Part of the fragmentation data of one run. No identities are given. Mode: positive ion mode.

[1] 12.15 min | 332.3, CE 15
79.0:10%
91.1:31%
123.0:29%
138.9:81%
161.0:10%
165.0:31%
179.0:9%
183.0:12%
196.6:12%
201.0:11%
203.0:15%
219.0:30%
240.3:44%
240.3:12%
261.1:24%
294.9:9%
324.2:16%
332.3:100%

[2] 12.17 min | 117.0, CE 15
54.8:56%
58.2:48%
63.6:76%
68.9:37%
71.5:52%
73.4:43%
73.4:48%
74.2:61%
85.3:41%
87.1:41%
88.9:48%
93.1:48%
96.8:100%
100.1:41%
100.5:43%
105.1:57%
106.5:72%
106.8:54%

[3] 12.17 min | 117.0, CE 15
92.9:100%

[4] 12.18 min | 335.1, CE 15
86.2:23%
111.8:19%
123.0:27%
124.8:22%
138.9:100%
140.9:24%
141.0:22%
149.0:30%
155.2:25%
157.0:22%
191.0:41%
195.0:22%
203.0:36%
204.0:20%
219.0:61%
219.0:61%
235.1:34%
261.1:45%

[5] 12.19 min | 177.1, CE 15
63.0:30%
68.1:18%
71.1:19%
77.0:19%
79.0:100%
89.0:17%
97.2:20%
101.0:25%
111.0:16%
115.0:33%
118.0:65%
127.0:21%
134.6:21%
135.0:55%
137.8:25%
141.0:18%
159.0:68%
159.0:23%

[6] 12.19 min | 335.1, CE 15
123.0:19%
131.0:22%
138.9:100%
140.9:12%
157.0:53%
159.0:12%
160.1:13%
163.0:22%
165.0:14%
191.0:24%
201.0:27%
219.0:75%
220.9:20%
229.6:16%
261.0:15%
261.1:52%
301.2:14%
335.3:13%

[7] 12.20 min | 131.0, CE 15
52.7:42%
52.7:30%
53.6:30%
54.0:43%
56.4:32%
57.0:33%
62.1:55%
69.8:65%
81.2:41%
89.4:75%
93.7:28%
93.9:29%
96.5:56%
99.6:100%
107.5:49%
109.7:81%
113.3:28%
116.7:28%

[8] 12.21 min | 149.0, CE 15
79.0:100%
97.3:54%
134.0:67%

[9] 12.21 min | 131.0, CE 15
79.0:100%
109.5:72%

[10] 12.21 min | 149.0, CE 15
77.0:100%
79.0:38%
93.0:41%
108.5:38%
117.0:38%
119.0:36%
134.0:64%

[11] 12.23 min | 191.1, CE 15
51.6:100%
69.3:40%
79.1:55%
108.1:86%
110.1:47%
115.0:44%
116.8:55%
118.0:43%
121.3:41%
128.1:57%
129.0:52%
131.1:51%
136.2:41%
137.0:53%
143.1:64%
143.2:53%
145.0:47%
153.3:61%

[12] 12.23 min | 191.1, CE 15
63.8:100%
77.0:25%
77.5:41%
79.0:74%
84.7:57%
101.0:59%
103.0:37%
115.0:39%
117.0:32%
128.1:39%
131.0:45%
135.0:66%
141.0:33%
146.4:32%
147.0:23%
159.0:45%
170.7:35%
185.8:67%

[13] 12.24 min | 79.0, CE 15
50.5:56%
51.2:88%
51.5:64%
52.7:35%
54.0:54%
54.2:62%
65.8:100%
67.4:47%
68.0:29%
71.2:24%
73.6:69%
75.4:76%
75.8:36%
78.9:95%

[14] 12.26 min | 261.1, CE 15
60.4:87%
63.3:41%
74.5:47%
74.8:100%
92.2:44%
95.4:41%
99.0:72%
103.5:47%
116.6:51%
138.3:52%
144.7:49%
200.5:62%
210.7:63%
211.9:43%
213.2:76%
230.1:45%
236.9:44%
245.2:53%

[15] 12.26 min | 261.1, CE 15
56.9:57%
104.9:40%
110.3:66%
137.0:38%
143.1:72%
147.0:87%
163.0:36%
172.0:100%
173.3:57%
203.0:53%
209.3:98%
212.1:49%
230.1:60%
235.0:59%
240.1:32%
246.1:43%
249.1:38%
256.1:40%

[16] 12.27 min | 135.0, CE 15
63.0:41%
63.3:32%
67.4:49%
69.2:44%
69.9:56%
72.2:80%
73.8:25%
82.4:87%
91.2:40%
92.7:40%
93.2:34%
99.8:45%
108.1:100%
119.9:40%
121.4:33%
125.3:37%
125.5:26%
126.2:28%

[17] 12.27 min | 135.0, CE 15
61.4:36%
76.5:57%
79.0:100%
87.2:38%
117.1:52%
125.1:46%

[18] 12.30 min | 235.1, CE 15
59.6:20%
59.9:18%
99.0:22%
103.0:24%
105.0:29%
110.1:29%
129.0:64%
138.9:100%
139.9:97%
150.0:18%
157.0:19%
165.0:36%
170.4:21%
173.0:26%
188.2:26%
193.0:87%
219.0:18%
235.1:45%

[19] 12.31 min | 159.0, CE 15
63.0:47%
65.2:34%
77.0:34%
79.0:31%
79.3:34%
81.0:86%
85.1:52%
87.0:92%
87.0:91%
89.0:42%
103.0:58%
113.0:100%
115.0:78%
117.0:84%
119.0:64%
129.0:30%
144.9:30%
159.0:31%

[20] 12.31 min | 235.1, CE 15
79.0:8%
103.0:11%
117.0:18%
129.0:7%
135.0:6%
136.0:6%
138.9:100%
139.9:4%
141.0:5%
147.0:6%
147.0:5%
149.0:6%
159.0:4%
160.0:9%
161.9:9%
177.1:8%

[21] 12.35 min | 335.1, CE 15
79.0:16%
79.1:19%
123.0:32%
129.4:14%
137.0:16%
138.9:100%
155.8:12%
157.0:27%
163.0:26%
168.7:20%
177.0:19%
191.0:31%
195.0:15%
201.0:14%
202.9:12%
219.0:15%
220.9:14%
261.1:30%

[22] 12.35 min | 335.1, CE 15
78.5:34%
80.2:100%
81.1:53%
135.5:39%
136.8:44%
138.9:88%
141.0:31%
154.1:32%
157.0:47%
163.0:65%
191.0:72%
195.0:52%
203.0:40%
212.1:31%
219.0:50%
243.3:31%
261.1:65%
265.4:55%

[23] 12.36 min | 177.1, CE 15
57.9:20%
61.0:17%
63.0:31%
79.0:26%
79.0:36%
85.0:15%
96.5:34%
102.0:20%
104.0:17%
105.0:40%
113.0:21%
117.0:26%
118.3:16%
131.0:33%
133.0:55%
135.0:31%
141.0:20%
159.0:100%

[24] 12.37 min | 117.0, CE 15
55.1:21%
55.1:21%
65.1:25%
65.9:28%
69.1:46%
72.1:14%
78.3:33%
78.4:24%
80.5:23%
85.6:28%
95.2:31%
95.4:100%
96.7:30%
97.2:35%
100.8:30%
103.0:21%
107.8:14%
108.7:14%

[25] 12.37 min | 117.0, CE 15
73.5:84%
83.6:100%

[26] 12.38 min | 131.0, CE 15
53.6:50%
55.4:32%
55.4:42%
60.0:26%
63.1:43%
64.7:45%
66.2:100%
70.5:50%
73.2:41%
74.2:48%
78.0:43%
79.3:36%
83.8:37%
85.5:26%
101.2:31%
103.7:27%
112.9:31%
113.0:30%

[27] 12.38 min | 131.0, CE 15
50.3:25%
58.7:24%
81.5:43%
99.0:69%
106.3:93%
112.3:100%

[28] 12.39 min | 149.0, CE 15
50.5:48%
60.1:51%
60.6:47%
61.0:78%
73.6:71%
85.1:100%
89.3:69%
89.9:56%
96.0:49%
104.3:69%
112.9:68%
123.4:66%
125.6:54%
130.4:85%
132.6:47%
135.5:58%
147.2:71%
147.3:59%

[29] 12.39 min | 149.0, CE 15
57.0:91%
77.3:58%
79.0:47%
99.1:64%
123.9:100%
136.0:42%

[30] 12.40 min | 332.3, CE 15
62.9:8%
70.7:8%
71.6:8%
74.5:8%
91.1:16%
104.9:15%
123.0:29%
138.9:55%
157.0:13%
159.0:18%
219.0:11%
235.6:10%
240.3:24%
241.3:18%
261.1:26%
271.9:10%
292.3:9%
332.3:100%

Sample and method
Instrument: Waters SYNAPT G2-S
